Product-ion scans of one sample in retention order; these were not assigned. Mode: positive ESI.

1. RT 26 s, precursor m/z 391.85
(148.90,100),(278.70,70),(166.63,57),(260.26,26),
(278.07,8),(149.80,4),(279.79,4),(112.61,3)

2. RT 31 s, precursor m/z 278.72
(148.92,100),(166.46,83),(204.61,52),(162.82,22),
(232.82,15),(261.09,10),(221.13,4)

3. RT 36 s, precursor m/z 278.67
(166.72,100),(204.44,71),(148.98,68),(260.34,22),
(108.95,19),(203.26,8),(132.86,7),(158.68,4)

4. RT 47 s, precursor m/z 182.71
(154.73,100),(126.52,22),(182.76,14),(164.85,7),
(119.12,3),(104.35,3)

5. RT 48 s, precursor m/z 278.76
(148.91,100),(204.65,55),(166.52,52),(260.69,33),
(206.87,10),(120.67,10)

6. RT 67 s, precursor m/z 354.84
(284.64,100),(266.77,23),(354.60,22),(268.31,7),
(339.92,5)

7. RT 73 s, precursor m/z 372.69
(356.84,100),(355.81,97),(355.00,38),(242.43,8),
(284.66,7),(259.87,5),(128.61,3)

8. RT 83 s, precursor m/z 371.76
(354.70,100),(355.75,48),(371.95,10),(240.47,6),
(369.99,2)

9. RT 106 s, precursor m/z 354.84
(284.37,100),(266.76,47),(355.01,40),(271.08,8),
(268.88,8),(338.00,3)

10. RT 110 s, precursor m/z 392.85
(148.91,100),(279.67,63),(166.65,47),(278.80,34),
(149.95,28),(261.33,26),(260.28,21),(278.14,19),
(167.66,17),(113.50,10)

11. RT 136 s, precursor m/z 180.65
(162.64,100),(148.69,23),(180.85,14),(122.73,13),
(166.40,12),(104.73,12),(134.73,10),(106.43,3),
(147.73,3),(152.61,2)

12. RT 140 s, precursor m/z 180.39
(162.65,100),(152.91,17),(105.80,12),(118.58,11),
(159.53,11),(138.64,10),(122.79,8),(134.57,6),
(104.73,5),(148.58,3)

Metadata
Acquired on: LCQ Advantage
Preparation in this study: Culture extracts fractionated into seven fractions (A-G), each run in triplicate; LC-MS/MS on an LCQ Advantage ion trap.
Run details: treatment: taurolithocholic acid (TLCA); run type: medium control
Dataset: Biofilm inhibitor taurolithocholic acid alters colony morphology, specialized metabolism, and virulence of Pseudomonas aeruginosa
Repository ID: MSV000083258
